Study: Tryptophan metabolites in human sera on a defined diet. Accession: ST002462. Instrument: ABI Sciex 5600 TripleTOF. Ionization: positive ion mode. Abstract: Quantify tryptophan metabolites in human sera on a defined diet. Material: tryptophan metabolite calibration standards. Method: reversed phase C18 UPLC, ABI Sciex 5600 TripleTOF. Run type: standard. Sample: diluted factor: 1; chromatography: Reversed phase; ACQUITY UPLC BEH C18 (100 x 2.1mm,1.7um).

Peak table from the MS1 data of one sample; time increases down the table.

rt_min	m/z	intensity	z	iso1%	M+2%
11.42	279.190	2.3e2	-	-	-
11.46	236.195	3.1e2	-	-	-
11.46	313.182	2.3e2	-	-	-
11.62	84.003	3.6e2	-	-	-
11.62	61.043	2.9e2	-	-	-
11.65	158.170	2.5e3	1	12	-
11.65	130.979	1.6e3	-	-	-
11.65	115.975	1.0e3	-	-	-
11.65	186.079	9.1e2	-	-	-
11.65	113.973	6.3e2	-	-	-
11.65	335.168	6.0e2	-	-	-
11.65	157.983	5.5e2	-	-	-
11.65	97.963	4.9e2	-	-	-
11.65	180.156	4.8e2	-	-	-
11.65	117.970	4.7e2	-	-	-
11.65	219.200	3.8e2	-	-	-
11.65	138.993	3.7e2	-	-	-
11.65	94.974	3.4e2	-	-	-
11.65	210.112	3.3e2	-	-	-
11.65	199.120	2.9e2	-	-	-
11.65	261.163	2.9e2	-	-	-
11.65	123.067	2.7e2	-	-	-
11.65	215.151	2.6e2	-	-	-
11.65	213.172	2.3e2	-	-	-
11.65	145.969	2.3e2	-	-	-
11.69	250.208	5.4e3	1	17	3
11.69	228.223	4.0e3	1	17	-
11.69	310.277	1.0e3	-	-	-
11.69	128.964	6.3e2	-	-	-
11.69	141.973	6.3e2	-	-	-
11.69	69.999	5.6e2	-	-	-
11.69	193.180	4.9e2	-	-	-
11.69	55.012	4.0e2	-	-	-
11.69	175.167	2.6e2	-	-	-
11.73	211.193	8.7e2	-	-	-
11.73	391.336	5.5e2	-	-	-
11.73	352.357	3.9e2	-	-	-
11.73	185.136	3.4e2	-	-	-
11.73	172.996	3.0e2	-	-	-
11.73	171.166	2.8e2	-	-	-
11.73	157.101	2.3e2	-	-	-
11.81	341.137	2.3e2	-	-	-
11.85	285.100	7.6e2	-	-	-
11.85	242.098	3.7e2	-	-	-
11.85	195.093	3.6e2	-	-	-
11.85	271.121	2.4e2	-	-	-
11.88	145.137	1.8e3	-	-	-
11.88	274.120	4.9e2	-	-	-
11.92	223.090	2.0e3	-	-	-
11.92	257.103	1.6e3	-	-	-
11.92	239.117	4.3e2	-	-	-
12.00	56.053	6.1e2	-	-	-
12.00	84.003	3.4e2	-	-	-
12.00	90.515	2.9e2	-	-	-
12.04	201.099	2.4e2	-	-	-
12.08	225.174	4.4e2	-	-	-
12.15	271.222	8.8e2	-	-	-
12.15	193.143	2.4e2	-	-	-
12.19	309.170	1.2e3	-	-	-
12.23	149.039	9.3e2	1	11	-
12.23	177.074	4.3e2	-	-	-
12.23	257.101	3.0e2	-	-	-
12.27	245.108	1.2e3	-	-	-
12.42	350.299	5.3e2	-	-	-
12.46	219.164	3.3e2	-	-	-
12.54	172.189	8.3e2	-	-	-
12.54	226.206	3.2e2	-	-	-
12.54	279.128	2.5e2	-	-	-
12.54	313.182	2.4e2	-	-	-
12.69	349.035	5.6e2	-	-	-
12.69	329.046	3.9e2	-	-	-
12.69	251.030	2.8e2	-	-	-
12.73	351.032	4.4e2	-	-	-
12.73	327.047	3.2e2	-	-	-
12.96	356.398	1.6e3	-	-	-
12.96	269.207	2.8e2	-	-	-
12.96	307.191	2.6e2	-	-	-
12.96	226.206	2.3e2	-	-	-
12.96	283.213	2.2e2	-	-	-
13.00	69.998	5.0e2	-	-	-
13.00	291.192	4.1e2	-	-	-
13.00	312.364	3.9e2	-	-	-
13.00	90.515	2.8e2	-	-	-
13.00	70.997	2.4e2	-	-	-
13.03	163.129	1.1e3	-	-	-
13.03	278.243	3.5e2	-	-	-
13.03	251.156	2.8e2	1	26	-
13.03	211.193	2.5e2	-	-	-
13.03	284.365	2.5e2	-	-	-
13.03	138.993	2.5e2	-	-	-
13.03	311.221	2.4e2	-	-	-
13.07	437.250	1.2e4	-	-	-
13.07	119.097	5.8e2	-	-	-
13.07	209.213	4.4e2	-	-	-
13.07	135.094	4.3e2	-	-	-
13.07	256.259	4.1e2	-	-	-
13.07	295.225	2.5e2	-	-	-
13.11	195.123	3.6e3	1	20	-
13.11	167.088	3.4e3	1	16	-
13.11	149.074	3.5e2	-	-	-
13.11	275.195	3.2e2	-	-	-
13.11	241.206	2.9e2	-	-	-
13.11	171.116	2.3e2	-	-	-
13.11	220.137	2.3e2	-	-	-
13.15	249.213	7.0e2	-	-	-
13.19	285.238	5.1e2	-	-	-
13.19	199.192	2.6e2	-	-	-
13.19	111.127	2.5e2	-	-	-
13.23	459.238	6.9e2	-	-	-
13.23	219.129	2.8e2	-	-	-
13.23	237.175	2.6e2	-	-	-
13.23	186.206	2.4e2	-	-	-
13.26	187.082	2.2e2	-	-	-
13.38	307.228	3.8e2	-	-	-
13.46	275.195	1.2e3	-	-	-
13.46	253.209	8.2e2	-	-	-
13.46	223.138	4.2e2	-	-	-
13.46	261.178	2.2e2	-	-	-
13.49	236.195	3.9e2	-	-	-
13.49	197.138	3.2e2	-	-	-
13.49	179.126	2.8e2	-	-	-
13.49	125.107	2.8e2	-	-	-
13.49	336.169	2.8e2	-	-	-
13.49	393.264	2.6e2	-	-	-
13.49	293.172	2.6e2	-	-	-
13.49	213.172	2.3e2	-	-	-
13.53	273.143	1.0e3	-	-	-
13.53	211.135	9.6e2	-	-	-
13.53	430.943	6.2e2	-	-	-
13.53	69.999	5.1e2	-	-	-
13.53	84.003	3.5e2	-	-	-
13.53	55.012	3.5e2	-	-	-
13.53	61.043	2.8e2	-	-	-
13.53	91.062	2.7e2	-	-	-
13.53	70.997	2.2e2	-	-	-
13.61	53.016	7.3e2	-	-	-
13.61	52.021	6.6e2	-	-	-
13.61	55.045	6.1e2	-	-	-
13.61	69.049	3.7e2	-	-	-
13.61	241.207	2.7e2	-	-	-
13.61	251.156	2.5e2	-	-	-
13.69	281.205	4.5e2	-	-	-
13.69	255.224	4.0e2	-	-	-
13.69	207.197	3.8e2	-	-	-
13.69	223.195	2.8e2	-	-	-
13.72	299.256	2.5e2	-	-	-
13.72	283.209	2.5e2	-	-	-
13.76	261.161	7.2e2	-	-	-
13.76	441.355	5.1e2	-	-	-
13.76	251.196	4.4e2	-	-	-
13.76	243.164	3.9e2	-	-	-
13.84	391.334	2.5e3	1	26	-
13.84	56.053	2.4e3	-	-	-
13.84	414.324	1.6e3	1	18	-
13.84	67.033	1.2e3	-	-	-
13.84	319.264	6.2e2	-	-	-
13.84	237.212	4.7e2	-	-	-
13.84	436.398	3.6e2	-	-	-
13.84	61.044	2.5e2	-	-	-
13.84	398.275	2.4e2	-	-	-
13.84	297.279	2.4e2	-	-	-
13.84	371.210	2.3e2	-	-	-
13.92	429.296	3.0e2	-	-	-
13.95	204.162	7.7e2	-	-	-
13.95	219.199	6.2e2	-	-	-
13.95	163.129	3.5e2	-	-	-
13.95	209.177	2.8e2	-	-	-
13.95	220.205	2.7e2	-	-	-
13.95	265.210	2.3e2	-	-	-
13.99	54.012	2.1e4	-	-	-
13.99	365.183	1.6e3	-	-	-
13.99	163.092	3.1e2	-	-	-
14.03	235.196	4.5e2	-	-	-
14.07	293.244	3.7e2	-	-	-
14.07	253.246	2.4e2	-	-	-
14.18	365.183	2.1e3	1	28	8
14.18	277.213	1.8e3	-	-	-
14.18	262.176	6.7e2	-	-	-
14.18	161.113	6.4e2	-	-	-
14.18	163.092	4.6e2	-	-	-
14.18	221.178	2.5e2	-	-	-
14.22	269.241	7.5e2	-	-	-
14.26	401.339	7.8e2	-	-	-
14.26	357.308	7.7e2	-	-	-
14.26	313.273	7.6e2	-	-	-
14.26	261.163	4.4e2	-	-	-
14.26	489.407	2.3e2	-	-	-
14.30	445.372	4.0e2	-	-	-
14.34	335.167	1.5e4	1	31	-
14.34	313.182	3.0e3	-	-	-
14.34	205.109	2.7e3	1	19	-
14.34	91.061	1.2e3	-	-	-
14.34	351.144	1.1e3	-	-	-
14.34	358.247	8.3e2	-	-	-
14.34	226.123	3.7e2	-	-	-
14.34	150.041	3.4e2	-	-	-
14.34	321.281	3.3e2	-	-	-
14.34	401.344	2.3e2	-	-	-
14.38	219.199	2.0e3	-	-	-
14.45	291.267	5.5e2	-	-	-
14.45	269.280	2.8e2	-	-	-
14.45	279.127	2.6e2	-	-	-
14.49	413.320	3.6e3	-	-	-
14.49	341.137	2.7e2	-	-	-
14.49	349.228	2.6e2	-	-	-
14.49	393.346	2.6e2	-	-	-
14.49	284.330	2.3e2	-	-	-
14.53	301.178	4.0e3	1	34	-
14.53	149.038	1.7e3	-	-	-
14.53	279.193	1.1e3	1	21	-
14.53	369.233	3.4e2	-	-	-
14.53	415.330	3.1e2	-	-	-
14.53	241.135	2.5e2	-	-	-
14.57	247.198	4.6e2	-	-	-
14.57	84.004	2.7e2	-	-	-
14.57	257.278	2.4e2	-	-	-
14.87	391.334	2.4e3	1	30	-
14.87	414.324	1.6e3	-	-	-
14.87	124.098	1.3e3	-	-	-
14.87	108.090	1.0e3	1	15	-
14.87	98.969	1.0e3	-	-	-
14.87	150.143	5.4e2	-	-	-
14.87	126.972	5.3e2	-	-	-
14.87	69.999	3.8e2	-	-	-
14.87	419.370	3.6e2	1	26	-
14.87	385.358	2.6e2	-	-	-
14.87	251.210	2.6e2	-	-	-
14.87	371.362	2.3e2	-	-	-
14.91	217.130	8.7e2	1	26	-
14.91	173.097	7.2e2	-	-	-
14.91	441.355	5.6e2	-	-	-
14.91	115.974	5.4e2	-	-	-
14.91	136.075	5.4e2	-	-	-
14.91	123.110	4.5e2	-	-	-
14.91	100.965	4.5e2	-	-	-
14.91	99.977	3.6e2	-	-	-
14.91	235.159	3.4e2	-	-	-
14.91	429.297	3.4e2	-	-	-
14.91	140.000	3.2e2	-	-	-
14.91	311.216	3.2e2	-	-	-
14.91	138.992	3.1e2	-	-	-
14.91	369.237	3.0e2	-	-	-
14.91	103.965	2.9e2	-	-	-
14.91	90.514	2.8e2	-	-	-
14.91	295.185	2.7e2	-	-	-
14.91	96.969	2.7e2	-	-	-
14.91	220.205	2.7e2	-	-	-
14.91	267.154	2.7e2	-	-	-
14.91	371.212	2.6e2	-	-	-
14.91	129.065	2.4e2	-	-	-
14.91	109.110	2.3e2	-	-	-
14.91	307.190	2.3e2	-	-	-
14.95	283.259	9.0e2	-	-	-
14.95	327.292	3.4e2	-	-	-
14.99	163.129	1.4e3	-	-	-
14.99	311.219	3.3e2	-	-	-
14.99	273.200	2.4e2	-	-	-
15.22	283.297	7.3e2	-	-	-
15.22	265.283	6.1e2	1	25	-
15.22	311.217	3.6e2	-	-	-
15.30	321.281	3.2e2	-	-	-
15.30	281.283	2.5e2	-	-	-
15.33	283.299	3.6e2	-	-	-
15.41	315.214	2.4e3	1	22	-
15.41	117.080	4.8e2	-	-	-
15.41	337.200	4.0e2	-	-	-
15.49	309.242	1.9e3	-	-	-
15.49	199.192	2.9e2	-	-	-
15.49	111.127	2.5e2	-	-	-
15.56	341.311	7.4e2	-	-	-
15.56	441.355	6.0e2	-	-	-
15.56	415.326	4.7e2	-	-	-
15.56	236.195	3.1e2	-	-	-
15.64	413.319	7.3e3	-	-	-
15.64	391.334	3.0e3	1	28	12
15.64	429.374	2.5e3	-	-	-
15.64	473.408	2.0e3	-	-	-
15.64	385.344	1.7e3	-	-	-
15.64	279.192	6.0e2	-	-	-
15.64	228.222	5.9e2	-	-	-
15.64	167.088	4.4e2	-	-	-
15.64	136.125	4.1e2	1	18	-
15.64	55.011	3.3e2	-	-	-
15.64	451.422	3.2e2	-	-	-
15.64	313.182	3.2e2	-	-	-
15.64	99.977	3.0e2	-	-	-
15.64	84.003	2.6e2	-	-	-
15.64	61.044	2.6e2	-	-	-
15.64	301.179	2.2e2	-	-	-
15.68	122.107	2.8e3	1	14	-
15.68	124.098	1.1e3	-	-	-
15.68	108.090	1.0e3	1	14	-
15.68	124.976	1.0e3	-	-	-
15.68	98.969	9.6e2	-	-	-
15.68	335.167	8.8e2	-	-	-
15.68	250.207	8.8e2	1	24	-
15.68	217.129	8.6e2	1	19	-
15.68	80.055	8.1e2	-	-	-
15.68	195.123	6.5e2	1	14	-
15.68	126.973	6.3e2	-	-	-
15.68	114.101	6.1e2	-	-	-
15.68	436.398	4.4e2	1	33	-
15.68	199.117	4.4e2	-	-	-
15.68	100.965	4.3e2	-	-	-
15.68	139.124	4.3e2	-	-	-
15.68	143.973	3.6e2	-	-	-
15.68	265.284	3.6e2	-	-	-
15.68	102.963	3.1e2	-	-	-
15.68	373.321	2.9e2	-	-	-
15.68	365.181	2.9e2	-	-	-
15.68	283.208	2.8e2	-	-	-
15.68	185.134	2.7e2	-	-	-
15.68	118.097	2.6e2	-	-	-
15.68	242.150	2.6e2	-	-	-
15.68	153.105	2.5e2	-	-	-
15.68	242.312	2.4e2	-	-	-
15.68	371.149	2.3e2	-	-	-
15.68	369.234	2.3e2	-	-	-
15.72	55.045	5.7e2	-	-	-
15.72	115.974	3.7e2	-	-	-
15.72	90.514	3.5e2	-	-	-
15.72	158.979	2.7e2	-	-	-
15.72	136.075	2.7e2	-	-	-
15.72	311.185	2.3e2	-	-	-
15.76	251.155	2.3e2	-	-	-
15.87	297.277	5.0e2	-	-	-
16.02	349.227	3.5e2	-	-	-
16.14	341.348	1.0e3	1	27	-
16.14	359.361	6.2e2	1	25	-
16.14	415.327	4.0e2	-	-	-
16.14	442.360	2.6e2	-	-	-
16.14	381.347	2.5e2	-	-	-
16.14	313.188	2.5e2	-	-	-
16.14	487.425	2.3e2	-	-	-
16.25	255.227	1.0e3	2	50	-
16.25	354.298	3.4e2	-	-	-
16.48	409.323	2.9e2	-	-	-
16.52	441.354	7.1e2	-	-	-
16.52	429.296	3.1e2	-	-	-
16.60	487.424	1.6e3	-	-	-
16.60	355.327	7.3e2	-	-	-
16.60	482.468	6.2e2	-	-	-
16.60	311.294	5.3e2	-	-	-
16.60	415.323	4.4e2	-	-	-
16.60	339.388	3.7e2	-	-	-
16.60	283.210	3.1e2	-	-	-
16.60	327.244	2.9e2	-	-	-
16.60	301.179	2.7e2	-	-	-
16.60	371.275	2.6e2	-	-	-
16.60	401.358	2.3e2	-	-	-
16.64	443.392	1.3e3	1	36	-
16.64	399.359	9.6e2	-	-	-
16.71	427.301	5.5e2	1	29	-
16.79	338.384	1.5e3	-	-	-
16.87	256.294	6.9e2	-	-	-
16.98	371.363	5.3e2	1	38	-
17.06	383.344	3.1e2	-	-	-
17.10	149.038	7.1e3	1	8	-
17.10	60.048	3.0e3	-	-	-
17.10	56.053	2.2e3	-	-	-
17.10	67.033	9.7e2	-	-	-
17.10	335.167	8.3e2	1	29	-
17.10	305.194	7.6e2	-	-	-
17.10	55.045	4.8e2	-	-	-
17.10	385.359	4.6e2	-	-	-
17.10	358.180	4.3e2	-	-	-
17.10	219.200	3.6e2	-	-	-
17.10	205.109	3.3e2	-	-	-
17.10	69.999	3.1e2	-	-	-
17.10	61.044	2.3e2	-	-	-
17.14	279.193	6.3e3	1	18	3
17.14	261.180	4.3e3	1	19	3
17.14	113.143	2.0e3	1	11	-
17.14	167.052	1.3e3	1	9	-
17.14	332.158	6.7e2	1	23	37
17.14	412.012	6.5e2	-	-	-
17.14	317.146	5.7e2	1	18	-
17.14	357.193	3.3e2	-	-	-
17.14	471.290	3.0e2	-	-	-
17.14	265.286	3.0e2	-	-	-
17.14	241.281	2.7e2	-	-	-
17.14	367.346	2.5e2	-	-	-
17.17	413.320	8.5e4	1	34	5
17.17	391.335	4.6e4	1	27	6
17.17	436.399	3.2e3	1	29	8
17.17	429.296	2.0e3	1	30	-
17.17	351.297	1.0e3	1	22	-
17.17	283.298	5.8e2	1	28	-
17.17	419.370	4.9e2	-	-	-
17.17	313.183	3.8e2	-	-	-
17.17	265.283	3.4e2	-	-	-
17.17	390.096	3.3e2	-	-	-
17.17	481.318	2.9e2	-	-	-
17.52	270.312	1.4e3	-	-	-
17.52	427.302	7.2e2	-	-	-
17.67	315.213	2.7e2	-	-	-
17.75	313.313	5.4e2	-	-	-
17.75	331.325	3.0e2	-	-	-
17.75	301.182	2.3e2	-	-	-
17.86	90.514	2.6e2	-	-	-
